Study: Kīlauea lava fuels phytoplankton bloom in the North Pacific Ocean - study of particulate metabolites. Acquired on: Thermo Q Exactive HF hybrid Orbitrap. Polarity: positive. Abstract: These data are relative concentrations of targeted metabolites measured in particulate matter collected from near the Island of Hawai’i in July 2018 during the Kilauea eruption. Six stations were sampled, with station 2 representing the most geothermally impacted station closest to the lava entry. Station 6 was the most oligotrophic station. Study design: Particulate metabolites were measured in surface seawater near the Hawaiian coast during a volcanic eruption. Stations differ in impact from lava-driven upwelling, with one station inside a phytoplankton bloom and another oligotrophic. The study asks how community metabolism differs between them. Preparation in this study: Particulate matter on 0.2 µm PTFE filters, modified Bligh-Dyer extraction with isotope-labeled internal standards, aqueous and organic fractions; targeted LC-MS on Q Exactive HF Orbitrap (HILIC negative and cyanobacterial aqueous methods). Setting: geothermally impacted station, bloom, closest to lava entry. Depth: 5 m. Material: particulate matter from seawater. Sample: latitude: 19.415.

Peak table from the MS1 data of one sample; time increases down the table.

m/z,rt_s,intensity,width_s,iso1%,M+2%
141.984,254,7.5e4,7,-,-
111.522,254,5.8e4,5,-,-
156.991,254,2.6e5,6,-,-
111.021,255,5.2e5,2,-,-
349.223,255,1.3e5,3,21,-
233.967,255,6.0e4,171,-,-
556.801,255,4.7e4,2,-,-
167.982,255,4.2e4,43,-,-
94.546,255,1.4e5,6,-,-
144.532,255,1.0e5,2,-,-
145.434,255,1.0e5,3,-,-
382.156,255,5.9e4,3,-,-
111.538,255,4.8e4,2,-,-
147.441,255,4.6e4,3,-,-
171.102,255,4.6e4,2,-,-
157.085,255,4.3e4,4,-,-
405.135,255,2.6e5,2,18,-
252.080,255,2.5e5,3,15,-
231.567,255,1.1e5,2,-,-
467.106,255,7.1e4,3,-,-
99.014,255,4.9e4,3,-,-
382.150,256,2.2e5,2,-,-
377.146,256,1.5e5,3,-,-
101.985,256,9.4e4,403,-,-
183.988,256,6.0e4,11,-,-
103.037,256,5.6e4,7,-,-
172.996,256,4.6e4,7,-,-
210.113,256,3.8e4,45,-,-
130.008,257,4.6e5,396,-,-
153.055,257,1.1e5,3,-,-
210.106,257,4.1e4,2,-,-
98.097,257,9.2e4,33,-,-
117.955,257,5.6e4,3,-,-
151.097,257,5.4e4,47,-,-
153.127,257,4.1e4,4,-,-
157.086,257,5.9e4,5,-,-
113.017,257,5.0e4,10,-,-
147.112,257,4.5e4,4,-,-
135.992,257,4.1e4,20,-,-
171.101,257,4.0e4,2,-,-
245.915,257,3.9e4,4,-,-
156.991,258,2.4e5,6,-,-
188.563,258,1.8e5,5,-,-
222.609,258,1.7e5,4,-,-
200.991,258,9.0e4,108,-,-
148.953,258,6.4e4,4,-,-
196.550,258,4.6e4,10,-,-
147.977,258,6.6e5,4,7,-
146.968,258,3.1e5,2,-,-
158.998,258,2.8e5,3,-,-
112.018,258,2.6e5,386,-,-
145.433,258,1.8e5,2,-,-
222.611,258,1.4e5,4,16,-
131.962,258,1.2e5,3,-,-
160.996,258,1.2e5,4,-,-
165.983,258,1.0e5,19,-,-
170.469,258,9.4e4,94,-,-
550.295,258,6.2e4,2,-,-
199.133,258,4.3e4,3,-,-
137.988,258,5.0e5,189,-,-
144.533,258,3.3e5,2,-,-
145.434,258,3.1e5,2,-,-
146.994,258,2.0e5,4,-,-
147.441,258,1.6e5,2,-,-
146.965,258,1.4e5,4,-,-
146.521,258,1.3e5,2,-,-
146.849,258,5.3e4,3,-,-
273.127,258,5.2e4,8,-,-
124.076,258,4.1e4,5,-,-
143.974,258,4.0e4,5,-,-
189.980,259,4.2e5,4,7,51
235.913,259,1.2e5,3,-,-
146.886,259,8.6e4,4,-,-
504.265,259,7.4e4,2,-,-
113.518,259,5.3e4,2,-,-
147.073,259,4.9e4,3,-,-
172.977,259,4.4e4,7,-,-
185.117,259,4.3e4,19,-,-
111.021,259,5.4e5,5,-,-
233.915,259,1.2e5,3,-,-
98.995,259,1.1e5,401,-,-
99.014,259,8.2e4,2,-,-
133.960,259,6.4e4,3,-,-
187.004,259,4.6e4,3,-,-
171.101,259,4.6e4,3,-,-
120.024,259,5.1e5,12,-,-
180.574,259,4.9e4,11,-,-
270.964,259,4.3e4,4,-,-
135.044,259,4.2e4,24,-,-
166.964,259,3.9e4,3,-,-
227.983,260,2.0e5,385,-,-
296.971,260,1.0e5,222,-,-
159.006,260,4.5e4,172,-,-
106.958,260,4.2e4,4,-,-
140.068,260,4.1e4,22,-,-
113.108,260,6.3e4,185,-,-
99.014,260,6.3e4,7,-,-
111.522,260,4.9e4,3,-,-
245.936,260,4.8e4,3,-,-
111.538,260,3.9e4,5,-,-
144.993,260,3.0e5,2,-,-
159.011,260,3.8e4,2,-,-
169.977,261,5.8e5,481,-,-
567.374,261,8.2e4,2,-,-
141.984,261,6.2e4,2,-,-
111.021,261,5.4e5,11,-,-
183.988,261,6.1e4,4,-,-
160.030,261,1.2e5,117,-,-
111.522,262,3.9e4,3,-,-
94.546,262,1.3e5,2,-,-
188.563,262,1.8e5,16,-,-
195.102,262,4.4e4,7,-,-
156.991,263,2.3e5,3,-,-
111.538,263,4.2e4,5,-,-
174.995,264,1.5e5,304,-,-
111.522,264,4.9e4,3,-,-
94.546,264,1.2e5,6,-,-
146.961,264,4.6e4,27,-,-
172.996,264,3.9e4,26,-,-
102.028,266,3.8e4,9,-,-
589.356,267,4.5e5,2,34,8
549.364,267,1.8e5,2,34,-
276.123,267,1.4e5,2,19,-
641.298,267,1.2e5,3,27,35
531.353,267,5.9e4,2,-,-
651.327,267,4.8e4,2,-,-
119.086,267,4.1e4,15,-,-
95.050,267,8.6e5,2,-,-
303.164,267,7.8e5,3,31,-
612.432,267,3.1e5,2,38,-
295.175,267,1.2e5,2,40,-
311.150,267,9.7e4,2,42,-
431.301,267,6.7e4,2,-,-
462.273,267,1.4e5,2,-,-
366.213,267,4.5e4,3,-,-
111.522,268,5.0e4,5,-,-
123.046,268,6.1e4,12,-,-
280.176,269,5.2e4,3,-,-
226.016,269,4.3e4,3,-,-
228.014,269,4.1e4,3,-,-
243.043,269,4.0e4,3,-,-
156.991,269,2.2e5,4,-,-
263.149,269,3.8e4,3,-,-
548.365,269,6.0e4,3,-,-
99.014,269,4.0e4,4,-,-
102.041,270,4.3e4,14,-,-
144.995,270,4.2e4,4,-,-
111.538,270,4.7e4,5,-,-
177.127,270,3.8e4,3,-,-
503.307,270,1.4e5,3,22,-
283.165,270,5.7e4,4,-,-
525.289,271,9.1e4,3,-,-
157.086,271,4.2e4,5,-,-
149.023,271,3.2e5,39,-,-
111.522,271,5.5e4,3,-,-
99.014,271,4.1e4,6,-,-
565.359,272,3.7e4,2,-,-
94.547,272,1.4e5,8,-,-
249.154,273,7.0e4,3,-,-
123.046,273,5.5e4,3,-,-
156.991,273,2.2e5,5,-,-
183.988,274,4.8e4,5,-,-
534.313,274,1.2e5,2,20,-
111.522,274,6.2e4,4,-,-
95.050,275,8.3e5,5,-,-
144.994,275,3.8e4,5,-,-
188.563,275,1.6e5,3,-,-
216.096,276,8.7e4,31,-,-
381.138,277,4.9e4,3,-,-
111.538,277,4.3e4,3,-,-
94.546,278,1.3e5,7,-,-
111.021,278,5.5e5,8,-,-
99.014,278,4.4e4,2,-,-
156.991,278,2.4e5,4,-,-
222.611,278,4.2e4,3,-,-
102.042,279,4.5e4,5,-,-
548.292,279,4.0e4,2,-,-
111.538,280,4.2e4,6,-,-
94.546,281,1.3e5,7,-,-
156.991,281,2.2e5,2,-,-
102.092,282,8.6e4,8,-,-
193.102,282,8.9e4,3,-,-
102.041,282,4.7e4,5,-,-
95.050,283,8.4e5,5,-,-
111.522,284,5.3e4,8,-,-
197.117,284,1.5e5,3,-,-
144.994,284,4.6e4,5,-,-
215.128,284,4.1e4,3,-,-
102.092,285,9.3e4,61,-,-
144.971,285,4.0e4,5,-,-
158.003,285,7.1e5,7,-,-
188.563,285,2.2e5,8,-,-
123.046,285,7.5e4,18,-,-
486.129,285,6.6e4,2,-,-
156.991,286,2.4e5,4,-,-
111.521,286,3.9e4,3,-,-
196.550,286,3.9e4,13,-,-
95.050,286,8.0e5,2,-,-
506.300,286,2.0e5,2,24,-
99.014,286,4.6e4,4,-,-
